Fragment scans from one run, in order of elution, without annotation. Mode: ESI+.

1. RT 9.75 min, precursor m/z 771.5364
771.5366 100; 226.9568 10; 769.4573 4; 362.9335 2; 337.1192 1; 158.9684 1; 769.9571 1; 749.5355 1; 748.5331 1; 735.5197 1; 430.9180 1; 769.5820 1; 563.3948 1; 294.9447 1; 751.8510 1; 90.9790 1; 738.5231 1; 768.5118 1; 157.1254 1; 749.0422 1; 87.0467 1; 769.1935 1; 338.1184 1; 679.4758 1

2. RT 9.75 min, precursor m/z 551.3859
551.3849 100; 337.1112 7; 338.1167 5; 158.9688 3

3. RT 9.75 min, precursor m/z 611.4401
611.4380 100; 337.1148 13; 226.9563 6; 267.1621 4; 158.9686 4; 322.8732 4; 430.8438 4; 132.9942 4

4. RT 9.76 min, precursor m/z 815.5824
815.5825 100; 447.3039 1; 505.3486 1; 563.3909 1; 117.0930 1; 679.4769 1; 389.2629 1; 337.1117 1; 786.5605 1; 186.1307 1

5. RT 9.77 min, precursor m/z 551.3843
551.3853 100; 338.1137 3; 240.9246 2; 337.1170 2

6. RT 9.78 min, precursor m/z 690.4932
690.4864 100; 226.9566 14; 216.9290 9; 90.9799 5; 158.9694 4; 352.9061 4; 687.2166 4; 688.4963 4; 687.5571 3; 687.4638 3; 625.4450 3

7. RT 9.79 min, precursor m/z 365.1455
365.1444 100; 90.9789 60; 158.9681 28; 226.9572 15; 243.1067 7; 184.8945 6

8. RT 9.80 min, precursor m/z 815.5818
815.5815 100; 563.3901 1; 447.3048 1; 505.3463 1; 621.4318 1; 679.4748 1; 117.0944 1

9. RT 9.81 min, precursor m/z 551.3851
551.3856 100; 338.1196 2; 389.2574 1; 240.9223 1; 337.1155 1; 447.2997 1; 218.9301 1; 158.9684 1; 549.4047 1

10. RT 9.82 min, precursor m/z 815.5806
815.5811 100; 447.3048 1; 505.3455 1; 563.3893 1; 621.4323 1; 679.4754 1

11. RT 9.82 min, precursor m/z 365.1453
365.1458 100; 90.9790 41; 158.9684 32; 226.9574 14; 243.1063 7

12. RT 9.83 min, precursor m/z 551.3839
551.3849 100; 389.2575 1; 337.1121 1; 216.9292 1; 240.9227 1; 338.1149 1

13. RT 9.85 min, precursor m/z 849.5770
815.5807 100; 816.0836 95; 816.5860 49; 817.0847 17; 814.5788 7; 815.0778 7; 817.5873 5

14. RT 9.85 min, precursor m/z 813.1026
505.3478 100; 679.4744 97; 447.3044 95; 117.0937 86; 563.3920 84; 389.2633 77; 621.4359 67; 175.1386 66; 186.1285 58; 157.1084 58; 737.5159 50; 795.5625 43; 331.2164 37; 313.2067 35; 233.1807 35; 622.4410 33; 115.0789 29; 506.3501 29; 215.1532 29; 448.3077 27; 738.5254 26; 680.4848 26; 208.0029 24; 811.0455 22; 337.1161 22; 561.3757 21; 390.2634 21; 796.5692 19

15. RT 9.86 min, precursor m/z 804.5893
801.0590 100; 801.5606 58; 802.0627 30; 800.5586 26; 447.3023 23; 117.0933 19; 505.3478 18; 563.3895 17; 389.2620 15; 679.4802 13; 737.5239 12; 226.9580 12; 621.4323 12; 233.1814 11; 175.1388 10; 802.5706 8; 331.2161 7; 186.1300 7; 448.3113 6; 115.0791 6; 795.5707 6; 157.1274 6; 800.8935 6; 738.5308 5; 445.2870 5; 564.3961 5; 622.4410 5; 371.2502 4

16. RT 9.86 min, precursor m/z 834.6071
447.3038 100; 621.4336 72; 505.3462 72; 389.2614 69; 117.0941 67; 563.3908 66; 679.4734 60; 186.1293 48; 157.1248 46; 175.1370 46; 737.5229 45; 226.9570 44; 233.1810 37; 157.1103 37; 313.2080 28; 622.4337 25; 244.1728 24; 795.5606 24; 561.3698 24; 801.0579 23; 99.0823 23; 331.2210 23; 115.0785 22; 390.2661 22; 506.3479 20; 448.3049 19; 215.1524 18; 680.4731 18

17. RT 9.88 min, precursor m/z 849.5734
815.5817 100; 816.0828 93; 816.5833 48; 817.0853 20; 814.5735 9; 815.0776 8; 817.5856 5

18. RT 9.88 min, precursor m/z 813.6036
447.3035 100; 563.3867 92; 389.2604 80; 505.3450 67; 621.4299 64; 679.4767 61; 737.5220 49; 175.1379 45; 795.5652 44; 117.0931 39; 186.1281 38; 313.2076 35; 331.2170 30; 157.1256 29; 233.1809 28; 564.3978 28; 796.5602 26; 622.4393 26; 208.0043 24; 226.9598 21; 157.1098 21; 448.3035 21; 738.5277 21; 680.4758 20; 506.3484 19; 561.3729 19; 215.1492 19; 808.2565 19

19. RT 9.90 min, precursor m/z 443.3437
443.3451 100; 441.3318 10; 158.9690 4; 315.0977 4; 179.0685 4; 104.9964 4; 333.1133 3

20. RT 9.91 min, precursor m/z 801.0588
801.0588 100; 799.5446 6; 226.9579 5; 447.3062 3; 778.0555 2; 563.3923 2; 117.0943 2; 679.4761 2; 737.5254 2; 621.4318 2; 157.1266 2; 99.0832 2; 797.5658 2; 175.1377 2; 777.5505 2; 233.1836 1; 389.2655 1; 798.6215 1; 505.3415 1; 186.1253 1; 798.5870 1; 265.9709 1; 313.2145 1; 680.4777 1; 797.5163 1; 503.3346 1; 798.4900 1; 795.5747 1

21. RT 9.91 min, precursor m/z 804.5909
801.0582 100; 801.5590 55; 800.5543 27; 802.0630 26; 802.5628 10; 778.0514 4; 447.3054 3

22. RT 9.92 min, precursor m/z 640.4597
640.4614 100; 311.3007 51; 283.2711 41; 638.6232 26; 325.2094 9; 312.3074 9; 284.2737 8; 390.8629 7; 226.9585 6; 337.1128 6; 637.4641 5; 158.9677 5; 638.4560 4; 330.8968 4; 216.9287 4; 430.8598 3; 283.2368 3; 240.9256 3; 638.7568 3; 637.9603 3; 322.8762 3

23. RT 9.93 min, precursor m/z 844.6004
844.6016 100; 815.5825 10; 816.0829 7; 816.5895 3; 814.5712 1; 621.4290 1; 815.0677 1; 186.1318 1; 563.3934 1; 226.9587 1; 841.5838 1; 157.1088 1; 505.3477 1; 447.2980 1; 564.3848 1; 737.5159 1; 99.0815 1

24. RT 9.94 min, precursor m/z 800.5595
800.5567 100; 226.9567 3; 797.5578 2; 175.1387 2; 778.0560 2; 798.0829 1; 798.4890 1; 447.2998 1; 777.5551 1; 362.9382 1; 798.5475 1; 265.9698 1; 505.3406 1; 621.4271 1; 679.4701 1; 157.1205 1; 563.3914 1; 798.9810 1; 737.5081 1; 796.5600 1; 216.9268 1; 561.3750 1

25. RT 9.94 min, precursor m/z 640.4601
640.4618 100; 311.3025 58; 283.2712 42; 638.6221 28; 312.3062 12; 325.2069 9; 284.2781 7; 337.1120 7; 638.4553 7; 226.9554 4; 637.3882 4; 638.9521 4; 129.9925 4; 216.9319 3; 430.8558 3; 362.8763 3; 390.8676 3; 158.9689 3; 637.4527 3; 638.7709 3; 365.1490 3; 637.9645 3

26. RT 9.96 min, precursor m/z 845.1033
845.1038 100; 843.5923 6; 815.5808 2; 816.0782 1; 447.3012 1; 117.0951 1; 505.3476 1; 389.2604 1; 816.5873 1

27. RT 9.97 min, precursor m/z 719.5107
719.5086 100; 717.4922 13; 226.9565 8; 158.9693 8; 717.1550 6; 717.8271 6; 398.8817 6; 242.9320 4; 716.8237 4; 490.8295 3; 558.8231 3

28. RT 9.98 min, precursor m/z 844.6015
844.6027 100; 621.4341 1; 505.3453 1; 563.3889 1; 447.3061 1; 186.1295 1; 389.2600 1; 737.5184 1; 679.4783 1

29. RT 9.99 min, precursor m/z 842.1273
226.9568 100; 389.2601 94; 447.3054 92; 505.3455 87; 621.4325 86; 563.3879 83; 679.4760 78; 117.0942 75; 737.5150 62; 795.5570 53; 157.1069 51; 362.9362 45; 175.1365 44; 186.1310 42; 157.1250 39; 839.5911 37; 215.1513 34; 506.3496 33; 622.4370 31; 430.9240 30; 313.2090 28; 680.4814 27; 738.5193 27; 233.1769 26; 158.9683 24; 564.3846 24

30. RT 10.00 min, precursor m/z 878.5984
844.6022 100; 845.1049 95; 845.6048 51; 846.1071 24; 843.5958 6; 846.6072 5; 844.0967 5

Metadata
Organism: Homo sapiens
Mass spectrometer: impact
Material: feces
Method: C18 reverse phase, positive ESI, Bruker Maxis Impact
Extract: methanol-water (1:1)
Clinical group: healthy
Study: SEED Grants - - Fecal
Accession: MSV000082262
